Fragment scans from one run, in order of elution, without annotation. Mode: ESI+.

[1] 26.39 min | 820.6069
LARGE [over 30%] | 423.310 / 820.603
MEDIUM [10 to 30%] | 803.556 / 804.579
SMALL [up to 10%] | 309.167 / 367.320 / 431.262 / 635.384 / 805.574 / 807.545

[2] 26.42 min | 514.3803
LARGE [over 30%] | 291.206 / 327.230 / 355.280 / 512.330 / 512.526
MEDIUM [10 to 30%] | 273.213 / 315.298 / 407.304 / 413.220 / 441.330

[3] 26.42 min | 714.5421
LARGE [over 30%] | 423.340 / 714.533
MEDIUM [10 to 30%] | 523.476
SMALL [up to 10%] | 331.239 / 407.293 / 421.309 / 524.471 / 697.504 / 711.458 / 712.516

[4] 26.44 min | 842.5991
LARGE [over 30%] | 355.264 / 356.271
MEDIUM [10 to 30%] | 357.272 / 373.277 / 374.279 / 790.561 / 842.590
SMALL [up to 10%] | 423.331 / 808.568 / 809.565

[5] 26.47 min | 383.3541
LARGE [over 30%] | 349.249 / 369.127
MEDIUM [10 to 30%] | 112.082 / 283.268 / 297.232 / 307.241 / 324.333 / 329.315 / 364.324 / 381.306

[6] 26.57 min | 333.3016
LARGE [over 30%] | 291.244 / 314.155 / 331.218
MEDIUM [10 to 30%] | 91.048 / 95.091 / 109.092 / 111.075 / 119.086 / 153.125 / 315.202

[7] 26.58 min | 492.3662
LARGE [over 30%] | 109.103 / 117.089 / 311.261 / 325.250 / 407.295 / 413.332 / 445.332 / 453.328 / 490.307 / 490.428

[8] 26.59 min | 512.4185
LARGE [over 30%] | 327.203
MEDIUM [10 to 30%] | 328.206
SMALL [up to 10%] | 117.100 / 283.176 / 291.212 / 329.212 / 349.260 / 371.346 / 372.339 / 510.519

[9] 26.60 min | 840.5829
LARGE [over 30%] | 355.266 / 356.267 / 373.276 / 374.276
SMALL [up to 10%] | 319.238 / 357.269 / 375.289 / 788.534 / 806.537 / 840.585

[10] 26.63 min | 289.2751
LARGE [over 30%] | 96.063 / 105.052 / 109.109 / 110.059 / 115.058 / 120.103 / 121.093 / 155.107 / 260.164 / 271.209

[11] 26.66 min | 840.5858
LARGE [over 30%] | 355.266 / 356.268 / 373.275
MEDIUM [10 to 30%] | 357.275 / 374.278 / 840.595
SMALL [up to 10%] | 337.246 / 375.286 / 788.536 / 806.554

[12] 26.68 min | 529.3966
LARGE [over 30%] | 273.143 / 384.320 / 511.380 / 512.386
MEDIUM [10 to 30%] | 291.153 / 383.320 / 501.393 / 527.317
SMALL [up to 10%] | 274.151 / 385.319

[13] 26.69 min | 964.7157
LARGE [over 30%] | 964.721
MEDIUM [10 to 30%] | 117.096 / 291.217 / 343.113 / 349.266 / 407.302 / 524.365 / 551.358 / 948.708 / 949.662

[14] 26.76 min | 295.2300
LARGE [over 30%] | 95.078 / 107.082 / 119.086 / 121.064 / 259.207 / 268.261 / 277.207 / 293.241
MEDIUM [10 to 30%] | 106.072 / 293.165

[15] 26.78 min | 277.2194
LARGE [over 30%] | 91.053 / 95.089 / 99.993 / 109.101 / 118.069 / 121.040 / 149.033 / 277.218
MEDIUM [10 to 30%] | 93.062 / 260.182

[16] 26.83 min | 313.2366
LARGE [over 30%] | 277.218 / 311.255
MEDIUM [10 to 30%] | 91.050 / 295.235 / 296.163
SMALL [up to 10%] | 105.064 / 107.087 / 109.100 / 259.196 / 279.227

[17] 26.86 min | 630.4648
LARGE [over 30%] | 291.216 / 343.124 / 411.369 / 449.317 / 465.358 / 610.322 / 611.459 / 627.385 / 628.380 / 630.455

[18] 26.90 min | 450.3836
LARGE [over 30%] | 145.125 / 282.175 / 325.273 / 448.389
MEDIUM [10 to 30%] | 110.059 / 281.166 / 315.297 / 391.309 / 393.268 / 430.318

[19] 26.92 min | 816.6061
LARGE [over 30%] | 355.264 / 356.271
MEDIUM [10 to 30%] | 746.545 / 764.558 / 782.568 / 799.563 / 800.579 / 816.599
SMALL [up to 10%] | 745.546 / 781.559

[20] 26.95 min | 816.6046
LARGE [over 30%] | 355.265 / 356.269
MEDIUM [10 to 30%] | 357.270 / 764.561 / 782.568 / 799.586 / 800.567 / 816.599
SMALL [up to 10%] | 763.552 / 781.555

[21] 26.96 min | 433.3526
LARGE [over 30%] | 414.326 / 431.193 / 431.350
MEDIUM [10 to 30%] | 107.084 / 118.091 / 312.306 / 361.300 / 379.308 / 415.137 / 415.315

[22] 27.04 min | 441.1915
LARGE [over 30%] | 439.374 / 441.187
MEDIUM [10 to 30%] | 95.082 / 109.109 / 422.329
SMALL [up to 10%] | 111.122 / 314.174 / 343.236 / 348.230 / 399.230

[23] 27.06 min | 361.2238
LARGE [over 30%] | 103.047 / 105.035 / 110.997 / 129.017 / 287.179 / 308.281 / 345.301 / 359.272 / 359.379 / 361.222

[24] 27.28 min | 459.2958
LARGE [over 30%] | 347.179
MEDIUM [10 to 30%] | 291.116 / 348.187 / 403.236 / 405.333 / 407.369 / 457.352
SMALL [up to 10%] | 315.172 / 404.239 / 441.320

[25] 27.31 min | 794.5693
LARGE [over 30%] | 794.561
MEDIUM [10 to 30%] | 101.054 / 291.222 / 605.548 / 606.552 / 701.497 / 702.505 / 778.533
SMALL [up to 10%] | 607.564 / 777.554

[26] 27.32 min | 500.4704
LARGE [over 30%] | 283.264 / 498.497 / 500.476
MEDIUM [10 to 30%] | 284.260 / 291.229
SMALL [up to 10%] | 109.069 / 255.235 / 311.266 / 359.216 / 485.351

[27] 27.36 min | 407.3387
LARGE [over 30%] | 405.335 / 407.343
MEDIUM [10 to 30%] | 105.067 / 107.086 / 281.170
SMALL [up to 10%] | 147.130 / 293.108 / 355.311 / 357.350 / 377.893

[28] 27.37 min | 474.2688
LARGE [over 30%] | 347.178 / 403.241 / 459.306
MEDIUM [10 to 30%] | 291.116 / 291.234
SMALL [up to 10%] | 315.177 / 348.188 / 404.237 / 456.337 / 460.306

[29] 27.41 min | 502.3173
LARGE [over 30%] | 133.103
MEDIUM [10 to 30%] | 91.051 / 105.071 / 111.080 / 127.076 / 149.099 / 337.203
SMALL [up to 10%] | 109.065 / 134.106 / 485.295

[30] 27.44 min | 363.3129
LARGE [over 30%] | 345.290 / 361.264
MEDIUM [10 to 30%] | 101.059 / 119.083 / 133.082 / 279.221 / 301.263 / 326.216 / 347.255 / 356.275

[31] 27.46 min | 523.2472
LARGE [over 30%] | 523.251
MEDIUM [10 to 30%] | 327.202 / 521.349
SMALL [up to 10%] | 311.281 / 385.353 / 481.286 / 482.283 / 507.344 / 509.408 / 520.491

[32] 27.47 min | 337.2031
LARGE [over 30%] | 319.286
MEDIUM [10 to 30%] | 133.095 / 151.096 / 320.293 / 321.289
SMALL [up to 10%] | 89.051 / 97.099 / 111.117 / 134.083 / 275.255

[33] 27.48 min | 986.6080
LARGE [over 30%] | 485.292 / 486.296 / 507.274
MEDIUM [10 to 30%] | 133.102 / 337.202 / 487.295 / 502.316 / 503.329
SMALL [up to 10%] | 504.322 / 508.275

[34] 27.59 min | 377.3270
LARGE [over 30%] | 363.313
MEDIUM [10 to 30%] | 305.177 / 321.165 / 343.231 / 360.212 / 361.228 / 375.272
SMALL [up to 10%] | 131.080 / 287.182 / 303.134

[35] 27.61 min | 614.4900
LARGE [over 30%] | 311.257 / 415.255 / 597.461 / 614.488
MEDIUM [10 to 30%] | 289.273 / 598.467
SMALL [up to 10%] | 133.084 / 309.181 / 315.293 / 599.478

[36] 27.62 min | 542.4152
LARGE [over 30%] | 117.090 / 291.209 / 297.249 / 349.264 / 407.285 / 525.399 / 526.390 / 539.585 / 540.428 / 540.568

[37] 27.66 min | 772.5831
LARGE [over 30%] | 772.582
MEDIUM [10 to 30%] | 468.478 / 469.477 / 603.536
SMALL [up to 10%] | 115.081 / 283.258 / 331.249 / 424.301 / 755.564 / 756.551

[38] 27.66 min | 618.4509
LARGE [over 30%] | 291.233 / 311.255 / 618.442
MEDIUM [10 to 30%] | 312.254 / 317.259 / 329.172 / 525.375 / 601.435 / 615.480 / 616.487

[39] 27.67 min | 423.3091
LARGE [over 30%] | 423.311
MEDIUM [10 to 30%] | 421.336
SMALL [up to 10%] | 299.164 / 353.238 / 365.182 / 371.361 / 387.327 / 389.314 / 406.268 / 407.334

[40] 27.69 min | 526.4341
LARGE [over 30%] | 327.206 / 357.279 / 509.413
MEDIUM [10 to 30%] | 339.266 / 358.281 / 510.409
SMALL [up to 10%] | 105.069 / 315.286 / 328.208 / 524.513

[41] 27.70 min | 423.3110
LARGE [over 30%] | 423.311
SMALL [up to 10%] | 93.069 / 95.091 / 274.147 / 330.208 / 365.197 / 371.265 / 406.276 / 407.297 / 421.347

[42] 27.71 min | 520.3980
LARGE [over 30%] | 95.081 / 107.099 / 117.090 / 291.214 / 311.251 / 349.275 / 481.281 / 517.415 / 518.316 / 518.469

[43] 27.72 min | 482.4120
LARGE [over 30%] | 283.174 / 465.375
MEDIUM [10 to 30%] | 284.183 / 480.437
SMALL [up to 10%] | 105.078 / 335.205 / 343.224 / 421.355 / 423.314 / 466.401

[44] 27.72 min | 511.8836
LARGE [over 30%] | 105.069 / 327.204 / 496.389 / 509.364 / 509.489
MEDIUM [10 to 30%] | 95.082 / 109.093 / 377.243 / 443.358 / 509.654

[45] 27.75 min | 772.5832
LARGE [over 30%] | 772.583
MEDIUM [10 to 30%] | 423.306 / 468.474
SMALL [up to 10%] | 115.081 / 263.250 / 331.257 / 603.526 / 755.545 / 756.539 / 757.567

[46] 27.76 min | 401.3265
LARGE [over 30%] | 277.213 / 295.225 / 365.306
MEDIUM [10 to 30%] | 95.080 / 113.099 / 278.222 / 296.225 / 366.309 / 399.323
SMALL [up to 10%] | 105.072

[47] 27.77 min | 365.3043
LARGE [over 30%] | 108.055 / 295.221 / 347.302 / 363.283
MEDIUM [10 to 30%] | 97.098 / 128.074 / 277.203 / 297.238 / 313.263 / 349.329

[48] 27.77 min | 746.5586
LARGE [over 30%] | 746.564
MEDIUM [10 to 30%] | 547.337 / 729.542
SMALL [up to 10%] | 283.266 / 309.185 / 423.303 / 548.340 / 563.499 / 602.399 / 730.539

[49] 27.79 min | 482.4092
LARGE [over 30%] | 283.175 / 465.376
MEDIUM [10 to 30%] | 133.092 / 284.186 / 466.386
SMALL [up to 10%] | 285.189 / 315.293 / 467.372 / 480.325 / 480.493

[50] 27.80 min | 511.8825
LARGE [over 30%] | 105.070 / 327.208 / 509.506 / 510.350
MEDIUM [10 to 30%] | 117.089 / 305.180 / 375.300 / 465.405 / 468.326 / 495.391

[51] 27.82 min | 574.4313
LARGE [over 30%] | 291.230 / 335.258 / 355.214 / 356.214 / 413.288 / 529.380 / 557.411 / 558.411 / 572.494 / 574.430

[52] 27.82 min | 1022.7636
LARGE [over 30%] | 1022.764
SMALL [up to 10%] | 117.085 / 349.257 / 423.304 / 429.258 / 508.312 / 523.367 / 581.332 / 662.581 / 1005.744

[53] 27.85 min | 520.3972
LARGE [over 30%] | 117.092 / 291.217 / 349.256 / 407.306 / 518.460
MEDIUM [10 to 30%] | 115.077 / 475.389 / 483.374 / 503.303 / 517.415

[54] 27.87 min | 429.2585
LARGE [over 30%] | 91.051 / 105.069 / 107.045 / 285.178 / 286.163 / 291.232 / 301.140 / 317.146 / 411.313 / 427.365

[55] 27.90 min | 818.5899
LARGE [over 30%] | 419.323 / 423.314 / 424.321 / 818.586
MEDIUM [10 to 30%] | 255.237 / 307.244 / 396.364 / 429.278 / 801.603 / 802.545

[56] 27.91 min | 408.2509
LARGE [over 30%] | 132.044
MEDIUM [10 to 30%] | 95.076 / 104.064 / 121.027 / 360.333 / 391.296 / 406.217 / 406.345
SMALL [up to 10%] | 119.089 / 150.060

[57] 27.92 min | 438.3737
LARGE [over 30%] | 421.349 / 422.360 / 436.356
MEDIUM [10 to 30%] | 133.090 / 377.323 / 405.325 / 423.356
SMALL [up to 10%] | 107.085 / 385.283 / 419.371

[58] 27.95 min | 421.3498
LARGE [over 30%] | 419.323
MEDIUM [10 to 30%] | 91.048 / 278.211 / 295.229 / 296.231 / 366.308 / 401.327
SMALL [up to 10%] | 96.087 / 105.065 / 111.008

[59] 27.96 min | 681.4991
LARGE [over 30%] | 283.259 / 439.205 / 663.459 / 664.453 / 665.460 / 679.473
MEDIUM [10 to 30%] | 255.230 / 383.136 / 495.260 / 607.399

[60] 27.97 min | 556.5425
LARGE [over 30%] | 256.261 / 272.158 / 273.141 / 283.258 / 371.228 / 511.413 / 539.402 / 541.381 / 554.342 / 554.550

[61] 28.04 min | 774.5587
LARGE [over 30%] | 255.233 / 774.561
MEDIUM [10 to 30%] | 256.228 / 444.361 / 449.316 / 603.538 / 757.539 / 758.560
SMALL [up to 10%] | 101.056 / 306.749

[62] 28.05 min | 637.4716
LARGE [over 30%] | 283.261 / 291.212 / 311.271 / 349.266 / 411.368 / 523.448 / 634.465 / 635.444
MEDIUM [10 to 30%] | 117.095 / 601.418

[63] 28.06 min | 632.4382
LARGE [over 30%] | 632.438
MEDIUM [10 to 30%] | 630.531
SMALL [up to 10%] | 291.235 / 292.219 / 335.261 / 377.262 / 615.438 / 617.421 / 629.418 / 630.373

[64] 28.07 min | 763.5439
LARGE [over 30%] | 577.522 / 763.540
MEDIUM [10 to 30%] | 285.277 / 295.692 / 309.191 / 329.304 / 563.509 / 578.521 / 760.579 / 761.568

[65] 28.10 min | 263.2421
LARGE [over 30%] | 92.055 / 93.065 / 95.083 / 109.096
MEDIUM [10 to 30%] | 83.071 / 105.083 / 111.045 / 123.116 / 154.063 / 260.276

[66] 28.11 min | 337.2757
LARGE [over 30%] | 269.182 / 337.271
MEDIUM [10 to 30%] | 263.224 / 322.365
SMALL [up to 10%] | 105.072 / 111.117 / 207.994 / 287.193 / 303.271 / 323.286

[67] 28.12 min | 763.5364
LARGE [over 30%] | 577.520 / 761.559 / 763.544
MEDIUM [10 to 30%] | 95.091 / 291.224 / 313.271 / 377.278 / 409.328 / 578.527 / 613.425

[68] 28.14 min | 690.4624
LARGE [over 30%] | 543.298 / 561.309 / 562.313 / 599.366 / 617.371
MEDIUM [10 to 30%] | 323.185 / 395.252 / 544.299 / 600.364 / 618.370

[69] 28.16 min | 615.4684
LARGE [over 30%] | 415.258 / 597.462
MEDIUM [10 to 30%] | 291.231 / 399.248 / 416.259 / 525.381 / 598.461 / 601.432
SMALL [up to 10%] | 309.188 / 417.258

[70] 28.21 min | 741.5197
LARGE [over 30%] | 133.086 / 285.279 / 309.211 / 327.767 / 329.296 / 353.221 / 427.296 / 551.507 / 738.451 / 739.596

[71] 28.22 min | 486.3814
LARGE [over 30%] | 291.238 / 305.251 / 469.363 / 484.351 / 484.463
MEDIUM [10 to 30%] | 311.184 / 329.201 / 427.297 / 443.348 / 483.498

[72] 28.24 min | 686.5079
LARGE [over 30%] | 255.228 / 669.483 / 686.509
MEDIUM [10 to 30%] | 256.236 / 387.309 / 670.481
SMALL [up to 10%] | 101.063 / 299.254 / 599.386 / 671.470

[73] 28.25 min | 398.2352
LARGE [over 30%] | 398.237
MEDIUM [10 to 30%] | 149.029 / 396.327 / 396.451
SMALL [up to 10%] | 121.034 / 266.083 / 268.107 / 296.133 / 365.324 / 381.305

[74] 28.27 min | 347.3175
LARGE [over 30%] | 103.055 / 105.062 / 267.180 / 299.146 / 315.181 / 330.240 / 331.253 / 332.267 / 333.317 / 345.227

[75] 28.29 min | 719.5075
LARGE [over 30%] | 133.095 / 327.767 / 329.308 / 569.401 / 703.516 / 705.499 / 717.473 / 719.500
MEDIUM [10 to 30%] | 285.276 / 579.536

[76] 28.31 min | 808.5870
LARGE [over 30%] | 808.581
MEDIUM [10 to 30%] | 335.249 / 658.460 / 791.575 / 792.554
SMALL [up to 10%] | 121.066 / 291.224 / 292.230 / 657.456 / 675.414

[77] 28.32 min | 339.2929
LARGE [over 30%] | 105.069 / 116.062 / 291.235 / 293.164 / 294.273 / 297.268 / 303.296 / 307.244 / 323.281 / 337.255

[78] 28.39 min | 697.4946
LARGE [over 30%] | 285.284 / 309.187 / 327.768 / 329.307 / 353.212 / 397.243 / 688.978 / 694.499 / 695.464
MEDIUM [10 to 30%] | 689.489

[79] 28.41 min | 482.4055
LARGE [over 30%] | 283.175
MEDIUM [10 to 30%] | 284.180 / 465.377
SMALL [up to 10%] | 133.086 / 285.183 / 315.290 / 427.355 / 435.373 / 466.380 / 480.445

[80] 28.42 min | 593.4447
LARGE [over 30%] | 117.097 / 283.264 / 291.229 / 349.258 / 397.275 / 407.299 / 455.325 / 465.344 / 590.570 / 591.406

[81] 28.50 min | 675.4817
LARGE [over 30%] | 133.091 / 285.280 / 295.701 / 305.743 / 327.764 / 329.312 / 399.243 / 525.381 / 659.466 / 673.496

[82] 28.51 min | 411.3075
LARGE [over 30%] | 409.342
MEDIUM [10 to 30%] | 101.058 / 269.191 / 334.275 / 375.307 / 376.314 / 377.347 / 393.323
SMALL [up to 10%] | 107.081 / 395.354

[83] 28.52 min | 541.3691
LARGE [over 30%] | 411.308 / 523.358
MEDIUM [10 to 30%] | 334.276 / 412.308 / 524.373
SMALL [up to 10%] | 102.036 / 335.275 / 413.308 / 525.358 / 539.587

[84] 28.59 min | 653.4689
LARGE [over 30%] | 275.216 / 285.281 / 309.191 / 327.749 / 329.305 / 353.210 / 397.239 / 637.496 / 651.482 / 653.474

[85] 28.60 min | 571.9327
LARGE [over 30%] | 291.230 / 335.256 / 355.215 / 371.232 / 557.405
MEDIUM [10 to 30%] | 283.262 / 337.209 / 372.242 / 481.365 / 553.430

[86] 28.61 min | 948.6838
LARGE [over 30%] | 101.060
MEDIUM [10 to 30%] | 89.058 / 132.046 / 316.162 / 425.297 / 455.343 / 463.345 / 678.544 / 723.171 / 849.409

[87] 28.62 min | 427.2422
LARGE [over 30%] | 373.330 / 391.357 / 425.229
MEDIUM [10 to 30%] | 107.075 / 291.225 / 301.154 / 355.257 / 392.353 / 408.282 / 411.315

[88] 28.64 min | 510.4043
LARGE [over 30%] | 255.231
MEDIUM [10 to 30%] | 256.236 / 493.382 / 508.494
SMALL [up to 10%] | 123.116 / 257.235 / 283.195 / 327.202 / 494.363 / 507.466

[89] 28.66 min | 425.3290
LARGE [over 30%] | 423.316
MEDIUM [10 to 30%] | 391.354
SMALL [up to 10%] | 105.066 / 107.080 / 291.226 / 365.198 / 373.334 / 392.361 / 406.277 / 407.294

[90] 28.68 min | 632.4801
LARGE [over 30%] | 335.258 / 355.214 / 481.354 / 615.456 / 632.474
MEDIUM [10 to 30%] | 291.226 / 411.361 / 482.348 / 616.457 / 630.387

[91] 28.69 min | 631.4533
LARGE [over 30%] | 285.277 / 291.229 / 329.300 / 355.214 / 413.377 / 414.383 / 481.358 / 615.456
MEDIUM [10 to 30%] | 335.253 / 396.369

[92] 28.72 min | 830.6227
LARGE [over 30%] | 830.614
MEDIUM [10 to 30%] | 117.086 / 331.237 / 349.121 / 405.285 / 421.343 / 423.299 / 445.362 / 449.344 / 815.592

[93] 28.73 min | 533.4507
LARGE [over 30%] | 291.231 / 292.233 / 311.181 / 531.452 / 533.446
MEDIUM [10 to 30%] | 118.068 / 132.082 / 174.141 / 312.194 / 331.259

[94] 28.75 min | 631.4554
LARGE [over 30%] | 285.277 / 329.306 / 355.215 / 413.382 / 414.383 / 481.357 / 615.451
MEDIUM [10 to 30%] | 335.258 / 395.368 / 397.242

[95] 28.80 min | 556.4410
LARGE [over 30%] | 412.351 / 538.434 / 539.424
MEDIUM [10 to 30%] | 272.161 / 273.151 / 411.362 / 413.354 / 429.379 / 521.391 / 528.439

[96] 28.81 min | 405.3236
LARGE [over 30%] | 405.321
MEDIUM [10 to 30%] | 255.234 / 403.299
SMALL [up to 10%] | 93.066 / 105.079 / 129.015 / 318.216 / 321.095 / 331.216 / 361.321

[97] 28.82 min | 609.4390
LARGE [over 30%] | 133.089 / 285.277 / 286.283 / 295.687 / 309.184 / 329.298 / 330.304 / 353.217 / 591.367
MEDIUM [10 to 30%] | 397.246

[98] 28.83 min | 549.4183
LARGE [over 30%] | 117.096 / 291.219 / 349.264 / 407.313 / 465.335 / 547.429
MEDIUM [10 to 30%] | 482.368 / 532.445 / 533.431 / 546.486

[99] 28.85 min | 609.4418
LARGE [over 30%] | 133.087 / 285.276 / 309.193 / 329.304 / 353.221 / 397.243
MEDIUM [10 to 30%] | 117.090 / 265.165 / 295.696 / 327.764

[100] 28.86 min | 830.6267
LARGE [over 30%] | 830.619
MEDIUM [10 to 30%] | 814.590
SMALL [up to 10%] | 291.220 / 341.343 / 349.271 / 351.267 / 389.296 / 423.314 / 543.456 / 813.578

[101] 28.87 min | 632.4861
LARGE [over 30%] | 291.229 / 335.260 / 355.215 / 481.354 / 482.357 / 615.449 / 616.450
MEDIUM [10 to 30%] | 269.171 / 337.202 / 539.393

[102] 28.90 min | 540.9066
LARGE [over 30%] | 538.584
MEDIUM [10 to 30%] | 107.090 / 311.181 / 327.211 / 523.431
SMALL [up to 10%] | 313.240 / 341.185 / 354.312 / 497.373 / 521.451

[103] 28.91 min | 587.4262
LARGE [over 30%] | 291.233 / 311.195 / 571.431 / 584.563 / 585.561
MEDIUM [10 to 30%] | 285.276 / 293.180 / 329.307 / 349.274 / 495.370

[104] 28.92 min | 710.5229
LARGE [over 30%] | 117.089 / 349.261 / 369.378 / 407.297 / 495.259 / 521.417 / 523.465 / 663.456 / 664.467 / 708.583

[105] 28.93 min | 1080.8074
LARGE [over 30%] | 1080.812
MEDIUM [10 to 30%] | 117.092 / 423.309 / 679.424
SMALL [up to 10%] | 115.069 / 424.315 / 465.342 / 496.525 / 528.503 / 680.419

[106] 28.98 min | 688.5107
LARGE [over 30%] | 117.091 / 291.228 / 349.264 / 561.306 / 599.377 / 655.436 / 656.424 / 685.424 / 686.536 / 688.514

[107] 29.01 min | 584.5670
LARGE [over 30%] | 584.562
MEDIUM [10 to 30%] | 311.298
SMALL [up to 10%] | 283.177 / 283.266 / 287.245 / 291.225 / 311.183 / 328.326 / 329.308 / 582.593

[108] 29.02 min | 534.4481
LARGE [over 30%] | 118.067 / 174.131 / 531.472 / 532.462
MEDIUM [10 to 30%] | 101.059 / 132.083 / 477.396 / 489.406 / 493.351 / 517.398

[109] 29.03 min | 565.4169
LARGE [over 30%] | 285.279 / 309.196 / 329.310 / 547.345 / 562.536 / 563.268 / 563.434 / 563.505
MEDIUM [10 to 30%] | 445.243 / 548.412

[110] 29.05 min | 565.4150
LARGE [over 30%] | 133.085 / 285.270 / 329.301 / 353.220 / 397.252 / 547.342 / 548.430 / 562.568 / 563.268 / 563.427

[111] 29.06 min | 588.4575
LARGE [over 30%] | 291.232 / 311.186 / 355.217 / 571.421 / 572.433 / 588.463
MEDIUM [10 to 30%] | 331.268 / 349.271 / 437.329 / 495.373

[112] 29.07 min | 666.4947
LARGE [over 30%] | 117.089 / 270.730 / 291.209 / 339.312 / 349.251 / 407.301 / 465.356 / 483.347 / 551.499 / 664.531

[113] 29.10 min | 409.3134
LARGE [over 30%] | 285.189 / 407.334
MEDIUM [10 to 30%] | 107.079
SMALL [up to 10%] | 109.106 / 116.046 / 119.077 / 307.145 / 357.344 / 391.337 / 393.351

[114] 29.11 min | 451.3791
LARGE [over 30%] | 451.379
MEDIUM [10 to 30%] | 449.357
SMALL [up to 10%] | 407.334 / 409.352 / 418.370 / 419.367 / 435.367 / 436.333 / 448.333 / 449.018

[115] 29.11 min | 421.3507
LARGE [over 30%] | 419.333 / 421.347
SMALL [up to 10%] | 93.066 / 105.060 / 107.083 / 109.098 / 278.218 / 366.310 / 404.267 / 405.332

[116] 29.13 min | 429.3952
LARGE [over 30%] | 285.186 / 375.365 / 409.314 / 410.316
MEDIUM [10 to 30%] | 95.086 / 286.193 / 357.353 / 411.319
SMALL [up to 10%] | 107.082 / 391.361

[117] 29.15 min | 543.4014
LARGE [over 30%] | 133.091 / 285.280 / 305.247 / 309.203 / 311.188 / 527.393 / 540.542 / 541.443 / 541.532
MEDIUM [10 to 30%] | 335.250

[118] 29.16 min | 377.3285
LARGE [over 30%] | 299.223 / 375.280
MEDIUM [10 to 30%] | 91.043 / 98.056 / 159.077 / 300.231 / 303.202 / 360.221 / 361.308 / 362.308

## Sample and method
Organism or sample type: Micromonospora aurantiaca
MS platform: micrOTOF-Q II
Preparation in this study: Cultivation in A1 liquid medium, ethyl acetate extraction, LC-MS on micrOTOF-Q II.
Study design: Marine bacterial isolates were grown in A1 liquid medium and extracted with ethyl acetate for molecular networking. The runs cover different isolates plus a medium control.
Material: culture extract
Medium: A1 liquid medium
Extract: ethyl acetate
Title: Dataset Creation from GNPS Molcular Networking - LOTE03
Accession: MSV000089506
